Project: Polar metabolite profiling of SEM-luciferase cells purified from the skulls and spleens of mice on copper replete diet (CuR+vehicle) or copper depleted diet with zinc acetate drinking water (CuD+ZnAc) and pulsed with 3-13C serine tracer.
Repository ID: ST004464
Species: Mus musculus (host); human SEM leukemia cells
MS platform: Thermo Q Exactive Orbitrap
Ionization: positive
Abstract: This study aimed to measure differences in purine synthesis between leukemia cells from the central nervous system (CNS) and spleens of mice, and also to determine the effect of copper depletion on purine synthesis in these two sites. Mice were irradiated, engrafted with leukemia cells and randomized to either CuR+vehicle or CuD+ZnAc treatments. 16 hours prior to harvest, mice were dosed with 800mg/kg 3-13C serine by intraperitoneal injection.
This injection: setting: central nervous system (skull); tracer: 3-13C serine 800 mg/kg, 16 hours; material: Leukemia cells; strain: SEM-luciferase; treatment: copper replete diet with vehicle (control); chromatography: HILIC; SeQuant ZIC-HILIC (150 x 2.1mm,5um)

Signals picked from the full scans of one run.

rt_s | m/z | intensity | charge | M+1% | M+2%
132 | 771.539 | 2.4e5 | - | - | -
134 | 193.143 | 1.1e6 | - | - | -
134 | 120.080 | 1.0e6 | - | - | -
134 | 164.073 | 1.0e6 | - | - | -
134 | 316.234 | 5.4e5 | - | - | -
134 | 238.196 | 5.4e5 | - | - | -
134 | 349.167 | 3.9e5 | - | - | -
134 | 228.155 | 3.3e5 | - | - | -
135 | 431.011 | 1.2e6 | - | - | -
135 | 666.234 | 9.3e5 | 1 | 45 | -
135 | 207.055 | 8.2e5 | - | - | -
135 | 305.145 | 6.3e5 | - | - | -
135 | 368.209 | 5.8e5 | - | - | -
135 | 135.101 | 4.5e5 | - | - | -
135 | 310.237 | 3.8e5 | - | - | -
135 | 332.229 | 3.7e5 | - | - | -
135 | 244.148 | 3.2e5 | - | - | -
136 | 283.020 | 6.0e5 | - | - | -
136 | 340.180 | 5.9e5 | - | - | -
136 | 163.097 | 4.3e5 | - | - | -
136 | 287.223 | 3.7e5 | - | - | -
136 | 165.113 | 3.7e5 | - | - | -
136 | 211.043 | 3.4e5 | - | - | -
136 | 166.097 | 3.2e5 | - | - | -
136 | 353.308 | 2.7e5 | - | - | -
137 | 97.076 | 6.3e5 | - | - | -
137 | 140.081 | 6.2e5 | - | - | -
137 | 137.082 | 5.8e5 | - | - | -
137 | 154.097 | 4.7e5 | - | - | -
137 | 840.615 | 2.5e5 | - | - | -
138 | 202.085 | 6.0e5 | - | - | -
138 | 119.089 | 4.3e5 | - | - | -
138 | 176.139 | 3.6e5 | - | - | -
138 | 254.069 | 2.6e5 | - | - | -
138 | 286.191 | 2.6e5 | - | - | -
139 | 274.266 | 7.4e5 | - | - | -
139 | 261.123 | 5.0e5 | - | - | -
139 | 137.059 | 4.6e5 | - | - | -
139 | 179.069 | 3.4e5 | - | - | -
141 | 252.072 | 8.7e5 | - | - | -
141 | 208.014 | 7.4e5 | - | - | -
141 | 314.169 | 7.1e5 | - | - | -
141 | 219.109 | 6.9e5 | - | - | -
141 | 136.075 | 5.7e5 | - | - | -
141 | 156.080 | 4.8e5 | - | - | -
141 | 184.132 | 3.8e5 | - | - | -
141 | 300.278 | 3.7e5 | - | - | -
141 | 472.310 | 3.4e5 | - | - | -
141 | 274.193 | 3.4e5 | - | - | -
141 | 356.238 | 3.0e5 | - | - | -
141 | 247.160 | 2.6e5 | - | - | -
141 | 752.485 | 2.4e5 | - | - | -
141 | 463.338 | 2.2e5 | - | - | -
142 | 754.538 | 3.4e5 | - | - | -
142 | 342.196 | 3.1e5 | - | - | -
143 | 212.147 | 1.1e6 | - | - | -
143 | 174.148 | 4.6e5 | - | - | -
143 | 133.085 | 3.6e5 | - | - | -
144 | 243.128 | 5.4e5 | - | - | -
144 | 177.111 | 5.1e5 | - | - | -
144 | 469.948 | 4.0e5 | - | - | -
144 | 308.941 | 3.9e5 | - | - | -
144 | 790.530 | 3.6e5 | - | - | -
144 | 137.070 | 3.2e5 | - | - | -
144 | 306.252 | 3.0e5 | - | - | -
144 | 87.063 | 2.0e5 | - | - | -
145 | 217.101 | 7.4e5 | - | - | -
145 | 294.044 | 3.3e5 | - | - | -
145 | 368.297 | 3.0e5 | - | - | -
145 | 866.609 | 2.7e5 | - | - | -
145 | 324.187 | 2.2e5 | - | - | -
146 | 213.085 | 3.1e5 | - | - | -
147 | 246.236 | 1.1e6 | - | - | -
147 | 366.056 | 9.7e5 | - | - | -
147 | 190.097 | 5.4e5 | - | - | -
147 | 152.070 | 3.6e5 | - | - | -
147 | 751.514 | 3.0e5 | - | - | -
147 | 819.609 | 2.9e5 | - | - | -
147 | 192.068 | 2.8e5 | - | - | -
147 | 627.499 | 2.2e5 | - | - | -
149 | 149.070 | 1.1e6 | - | - | -
149 | 182.091 | 6.2e5 | - | - | -
149 | 475.044 | 6.2e5 | - | - | -
149 | 124.075 | 3.9e5 | - | - | -
149 | 514.898 | 3.0e5 | - | - | -
149 | 463.337 | 2.1e5 | - | - | -
150 | 112.086 | 1.5e6 | - | - | -
150 | 284.924 | 5.6e5 | - | - | -
150 | 227.172 | 5.6e5 | - | - | -
150 | 844.623 | 4.5e5 | 1 | 61 | -
150 | 791.594 | 3.8e5 | - | - | -
150 | 142.122 | 3.8e5 | - | - | -
150 | 87.175 | 3.3e5 | - | - | -
150 | 233.181 | 3.2e5 | - | - | -
150 | 353.308 | 3.1e5 | - | - | -
150 | 868.622 | 2.8e5 | - | - | -
150 | 842.606 | 2.6e5 | - | - | -
150 | 484.919 | 2.5e5 | - | - | -
150 | 274.249 | 2.5e5 | - | - | -
150 | 720.552 | 2.5e5 | - | - | -
151 | 170.117 | 8.7e5 | - | - | -
151 | 813.650 | 3.7e5 | - | - | -
151 | 90.091 | 3.6e5 | - | - | -
151 | 460.243 | 2.8e5 | - | - | -
151 | 741.492 | 2.7e5 | - | - | -
151 | 181.025 | 2.2e5 | - | - | -
153 | 85.076 | 1.5e6 | - | - | -
153 | 87.091 | 9.0e5 | - | - | -
153 | 237.101 | 4.9e5 | - | - | -
153 | 188.127 | 4.5e5 | - | - | -
153 | 89.059 | 4.2e5 | - | - | -
153 | 470.267 | 3.4e5 | - | - | -
153 | 435.290 | 3.4e5 | - | - | -
154 | 533.353 | 2.4e5 | - | - | -
155 | 168.122 | 1.6e6 | - | - | -
155 | 196.153 | 8.5e5 | - | - | -
155 | 173.077 | 4.5e5 | - | - | -
155 | 514.288 | 4.3e5 | - | - | -
155 | 170.044 | 4.0e5 | - | - | -
155 | 281.130 | 3.7e5 | - | - | -
155 | 377.213 | 3.6e5 | - | - | -
155 | 324.203 | 3.2e5 | - | - | -
155 | 156.149 | 2.6e5 | - | - | -
155 | 112.075 | 2.5e5 | - | - | -
155 | 398.304 | 2.0e5 | - | - | -
155 | 736.542 | 2.0e5 | - | - | -
157 | 218.208 | 7.5e5 | - | - | -
157 | 298.174 | 6.3e5 | - | - | -
157 | 270.147 | 5.1e5 | - | - | -
157 | 104.070 | 4.9e5 | - | - | -
157 | 610.357 | 3.1e5 | - | - | -
157 | 299.150 | 3.0e5 | - | - | -
157 | 137.070 | 2.8e5 | - | - | -
157 | 446.270 | 2.7e5 | - | - | -
157 | 250.981 | 2.7e5 | - | - | -
157 | 443.279 | 2.7e5 | - | - | -
157 | 294.106 | 2.7e5 | - | - | -
157 | 297.123 | 2.7e5 | - | - | -
157 | 272.177 | 2.6e5 | - | - | -
157 | 649.227 | 2.3e5 | - | - | -
157 | 461.332 | 2.2e5 | - | - | -
158 | 112.086 | 1.5e6 | - | - | -
158 | 122.071 | 6.6e5 | - | - | -
158 | 504.857 | 5.4e5 | - | - | -
158 | 578.340 | 3.3e5 | - | - | -
158 | 423.252 | 3.1e5 | - | - | -
158 | 183.112 | 2.7e5 | - | - | -
158 | 158.117 | 2.7e5 | - | - | -
158 | 780.427 | 2.6e5 | - | - | -
158 | 313.131 | 2.6e5 | - | - | -
158 | 254.205 | 2.5e5 | - | - | -
158 | 95.060 | 2.4e5 | - | - | -
158 | 793.561 | 2.3e5 | - | - | -
158 | 181.158 | 2.2e5 | - | - | -
158 | 316.198 | 2.1e5 | - | - | -
158 | 240.191 | 2.1e5 | - | - | -
158 | 78.174 | 2.1e5 | - | - | -
159 | 440.917 | 1.5e6 | - | - | -
159 | 253.122 | 7.7e5 | - | - | -
159 | 428.359 | 4.9e5 | - | - | -
159 | 184.180 | 3.9e5 | - | - | -
159 | 100.075 | 3.9e5 | - | - | -
159 | 182.164 | 2.9e5 | - | - | -
159 | 456.891 | 2.9e5 | - | - | -
160 | 208.152 | 6.3e5 | - | - | -
160 | 390.239 | 2.2e5 | - | - | -
161 | 303.188 | 2.7e5 | - | - | -
162 | 186.112 | 2.3e5 | - | - | -
162 | 248.072 | 2.0e5 | - | - | -
164 | 134.081 | 3.6e5 | - | - | -
164 | 290.113 | 2.9e5 | - | - | -
164 | 304.288 | 2.4e5 | - | - | -
165 | 155.081 | 7.7e5 | - | - | -
166 | 344.165 | 2.5e5 | - | - | -
166 | 461.181 | 2.2e5 | - | - | -
166 | 89.841 | 2.1e5 | - | - | -
167 | 98.071 | 1.4e6 | - | - | -
167 | 101.070 | 1.2e6 | - | - | -
167 | 137.082 | 1.0e6 | - | - | -
167 | 140.081 | 9.6e5 | - | - | -
167 | 488.859 | 4.0e5 | - | - | -
167 | 110.071 | 3.8e5 | - | - | -
167 | 126.054 | 2.3e5 | - | - | -
168 | 229.150 | 8.3e5 | - | - | -
168 | 304.200 | 6.4e5 | - | - | -
168 | 144.065 | 4.2e5 | - | - | -
168 | 244.148 | 3.9e5 | - | - | -
168 | 148.042 | 3.6e5 | - | - | -
168 | 188.091 | 3.3e5 | - | - | -
168 | 216.156 | 2.4e5 | - | - | -
168 | 424.341 | 2.2e5 | - | - | -
168 | 242.207 | 2.1e5 | - | - | -
169 | 154.049 | 6.1e5 | - | - | -
169 | 254.153 | 4.3e5 | - | - | -
169 | 234.129 | 3.7e5 | - | - | -
169 | 848.225 | 3.7e5 | - | - | -
169 | 916.804 | 3.5e5 | - | - | -
169 | 723.478 | 2.7e5 | - | - | -
169 | 518.223 | 2.4e5 | - | - | -
169 | 228.155 | 2.2e5 | - | - | -
170 | 900.831 | 9.4e5 | 1 | 34 | 31
170 | 894.822 | 4.2e5 | - | - | -
170 | 239.134 | 3.7e5 | - | - | -
170 | 165.113 | 3.6e5 | - | - | -
170 | 104.106 | 3.2e5 | - | - | -
170 | 268.110 | 2.9e5 | - | - | -
170 | 431.011 | 2.5e5 | - | - | -
170 | 219.054 | 2.2e5 | - | - | -
170 | 193.001 | 2.1e5 | - | - | -
172 | 910.821 | 5.7e5 | - | - | -
172 | 498.849 | 5.7e5 | - | - | -
172 | 231.079 | 5.7e5 | - | - | -
172 | 166.097 | 4.2e5 | - | - | -
172 | 162.058 | 3.9e5 | - | - | -
172 | 505.948 | 2.6e5 | - | - | -
172 | 255.200 | 2.5e5 | - | - | -
172 | 89.842 | 2.4e5 | - | - | -
172 | 912.820 | 2.4e5 | - | - | -
172 | 112.075 | 2.0e5 | - | - | -
173 | 250.087 | 9.5e5 | - | - | -
173 | 85.028 | 4.8e5 | - | - | -
174 | 868.858 | 1.3e6 | 1 | 27 | 30
174 | 209.100 | 1.1e6 | - | - | -
174 | 171.112 | 9.2e5 | - | - | -
174 | 905.866 | 7.1e5 | - | - | -
174 | 486.975 | 4.8e5 | - | - | -
174 | 192.086 | 4.5e5 | - | - | -
174 | 279.049 | 4.3e5 | - | - | -
174 | 358.351 | 3.4e5 | - | - | -
174 | 207.015 | 3.1e5 | - | - | -
174 | 665.429 | 2.7e5 | - | - | -
174 | 907.863 | 2.3e5 | - | - | -
174 | 816.609 | 2.3e5 | - | - | -
174 | 148.096 | 2.2e5 | - | - | -
174 | 562.116 | 2.0e5 | - | - | -
175 | 114.127 | 6.3e5 | - | - | -
175 | 261.123 | 6.0e5 | - | - | -
175 | 232.165 | 5.7e5 | - | - | -
175 | 227.099 | 4.5e5 | - | - | -
175 | 305.145 | 4.1e5 | - | - | -
175 | 523.921 | 3.9e5 | - | - | -
175 | 840.614 | 3.1e5 | - | - | -
175 | 314.169 | 3.0e5 | - | - | -
175 | 884.833 | 2.9e5 | - | - | -
175 | 370.312 | 2.7e5 | - | - | -
175 | 242.109 | 2.3e5 | - | - | -
175 | 203.061 | 2.2e5 | - | - | -
175 | 248.052 | 2.1e5 | - | - | -
175 | 204.085 | 2.1e5 | - | - | -
175 | 78.174 | 1.9e5 | - | - | -
175 | 343.097 | 1.8e5 | - | - | -
175 | 379.229 | 1.7e5 | - | - | -
176 | 147.076 | 1.2e6 | - | - | -
176 | 836.885 | 1.1e6 | 1 | 40 | 27
176 | 756.157 | 2.9e5 | - | - | -
176 | 522.322 | 2.0e5 | - | - | -
177 | 233.147 | 8.6e5 | - | - | -
177 | 173.080 | 6.2e5 | - | - | -
177 | 144.101 | 3.8e5 | - | - | -
177 | 71.049 | 3.6e5 | - | - | -
178 | 445.927 | 8.5e5 | - | - | -
178 | 374.322 | 2.6e5 | - | - | -
178 | 775.572 | 2.5e5 | - | - | -
178 | 158.165 | 1.8e5 | - | - | -
180 | 73.076 | 1.5e6 | - | - | -
180 | 232.162 | 1.4e6 | - | - | -
180 | 122.071 | 3.5e5 | - | - | -
180 | 232.246 | 2.9e5 | - | - | -
180 | 852.860 | 2.9e5 | - | - | -
180 | 350.289 | 1.9e5 | - | - | -
181 | 139.050 | 6.6e5 | - | - | -
181 | 121.039 | 6.3e5 | - | - | -
181 | 232.134 | 5.5e5 | - | - | -
181 | 139.086 | 4.1e5 | - | - | -
181 | 845.411 | 4.0e5 | - | - | -
181 | 232.055 | 3.8e5 | - | - | -
181 | 158.117 | 3.1e5 | - | - | -
181 | 232.131 | 2.8e5 | - | - | -
181 | 136.021 | 2.3e5 | - | - | -
181 | 234.144 | 1.7e5 | - | - | -
181 | 78.173 | 1.6e5 | - | - | -
182 | 202.179 | 1.4e6 | - | - | -
182 | 346.294 | 4.5e5 | - | - | -
182 | 217.101 | 4.2e5 | - | - | -
182 | 137.070 | 3.4e5 | - | - | -
182 | 247.082 | 2.9e5 | - | - | -
182 | 443.015 | 2.2e5 | - | - | -
182 | 468.360 | 2.0e5 | - | - | -
182 | 254.205 | 1.9e5 | - | - | -
182 | 324.275 | 1.7e5 | - | - | -
183 | 360.345 | 1.4e6 | 1 | 29 | -
183 | 240.097 | 1.3e6 | - | - | -
183 | 146.980 | 1.2e6 | - | - | -
183 | 817.901 | 1.0e6 | - | - | -
183 | 750.375 | 6.5e5 | 1 | 52 | 54
183 | 90.547 | 4.1e5 | - | - | -
183 | 621.406 | 3.0e5 | - | - | -
183 | 357.219 | 2.9e5 | - | - | -
183 | 111.493 | 2.9e5 | - | - | -
183 | 844.920 | 2.7e5 | - | - | -
183 | 403.096 | 2.6e5 | - | - | -
183 | 736.399 | 2.5e5 | - | - | -
183 | 336.296 | 2.3e5 | - | - | -
183 | 366.056 | 2.2e5 | - | - | -
183 | 290.259 | 2.0e5 | - | - | -
183 | 533.353 | 1.8e5 | - | - | -
183 | 168.084 | 1.7e5 | - | - | -
184 | 449.942 | 9.3e5 | - | - | -
184 | 445.977 | 6.7e5 | - | - | -
184 | 242.095 | 6.3e5 | - | - | -
184 | 347.085 | 3.8e5 | - | - | -
184 | 269.203 | 2.2e5 | - | - | -
184 | 740.430 | 2.0e5 | - | - | -
184 | 297.123 | 1.9e5 | - | - | -
186 | 420.933 | 7.3e5 | - | - | -
186 | 258.072 | 6.8e5 | - | - | -
186 | 428.926 | 4.4e5 | - | - | -
186 | 790.528 | 2.7e5 | - | - | -
186 | 242.170 | 2.5e5 | - | - | -
186 | 142.086 | 2.4e5 | - | - | -
186 | 445.701 | 2.2e5 | - | - | -
186 | 299.150 | 2.0e5 | - | - | -
186 | 151.061 | 1.8e5 | - | - | -
188 | 343.279 | 2.0e5 | - | - | -
188 | 172.096 | 1.9e5 | - | - | -
188 | 781.525 | 1.8e5 | - | - | -
189 | 412.914 | 4.6e5 | - | - | -
189 | 290.077 | 3.2e5 | - | - | -
189 | 720.554 | 1.9e5 | - | - | -
189 | 193.001 | 1.8e5 | - | - | -
189 | 381.152 | 1.8e5 | - | - | -
190 | 842.923 | 8.7e5 | 1 | 68 | -
190 | 71.939 | 5.9e5 | - | - | -
190 | 71.938 | 4.4e5 | - | - | -
190 | 168.065 | 3.8e5 | - | - | -
190 | 435.913 | 3.3e5 | - | - | -
190 | 216.193 | 2.7e5 | - | - | -
190 | 72.050 | 2.6e5 | - | - | -
190 | 267.076 | 2.5e5 | - | - | -
190 | 72.049 | 2.0e5 | - | - | -
190 | 869.914 | 1.7e5 | - | - | -
190 | 87.623 | 1.5e5 | - | - | -
190 | 163.132 | 1.5e5 | - | - | -
191 | 442.011 | 1.1e6 | - | - | -
191 | 830.876 | 5.1e5 | - | - | -
191 | 90.546 | 3.6e5 | - | - | -
191 | 283.069 | 2.8e5 | - | - | -
191 | 203.102 | 2.5e5 | - | - | -
191 | 343.097 | 2.4e5 | - | - | -
191 | 90.054 | 2.4e5 | - | - | -
191 | 393.189 | 2.3e5 | - | - | -
191 | 220.126 | 2.2e5 | - | - | -
191 | 718.504 | 2.0e5 | - | - | -
191 | 124.075 | 1.8e5 | - | - | -
191 | 276.098 | 1.7e5 | - | - | -
191 | 328.991 | 1.7e5 | - | - | -
191 | 384.203 | 1.6e5 | - | - | -
191 | 78.174 | 1.6e5 | - | - | -
192 | 731.572 | 2.1e5 | - | - | -
193 | 268.096 | 9.2e5 | - | - | -
193 | 73.076 | 8.6e5 | - | - | -
193 | 255.037 | 7.7e5 | - | - | -
193 | 97.076 | 3.8e5 | - | - | -
194 | 491.953 | 8.0e5 | - | - | -
194 | 650.434 | 4.6e5 | - | - | -
194 | 818.900 | 4.0e5 | - | - | -
194 | 213.085 | 3.4e5 | - | - | -
194 | 186.075 | 2.9e5 | - | - | -
194 | 95.060 | 2.4e5 | - | - | -
194 | 90.107 | 1.9e5 | - | - | -
194 | 150.054 | 1.9e5 | - | - | -
194 | 461.181 | 1.8e5 | - | - | -
194 | 195.075 | 1.4e5 | - | - | -
196 | 241.088 | 2.9e5 | - | - | -
196 | 349.167 | 2.6e5 | - | - | -
196 | 348.048 | 2.4e5 | - | - | -
196 | 831.879 | 2.0e5 | - | - | -
196 | 84.284 | 1.5e5 | - | - | -
196 | 355.323 | 1.5e5 | - | - | -
197 | 222.119 | 5.8e5 | - | - | -
197 | 131.033 | 4.2e5 | - | - | -
197 | 128.070 | 3.2e5 | - | - | -
197 | 326.994 | 2.2e5 | - | - | -
197 | 310.099 | 2.0e5 | - | - | -
197 | 220.106 | 1.9e5 | - | - | -
197 | 188.127 | 1.6e5 | - | - | -
198 | 146.117 | 4.1e5 | - | - | -
198 | 163.147 | 1.8e5 | - | - | -
198 | 162.112 | 1.7e5 | - | - | -
198 | 230.134 | 1.6e5 | - | - | -
198 | 269.099 | 1.6e5 | - | - | -
198 | 301.193 | 1.5e5 | - | - | -
199 | 257.107 | 3.5e5 | - | - | -
199 | 192.137 | 1.4e5 | - | - | -
200 | 270.095 | 5.5e5 | - | - | -
200 | 215.136 | 5.4e5 | - | - | -
200 | 621.406 | 2.2e5 | - | - | -
200 | 417.985 | 1.8e5 | - | - | -
200 | 231.093 | 1.8e5 | - | - | -
200 | 240.191 | 1.6e5 | - | - | -
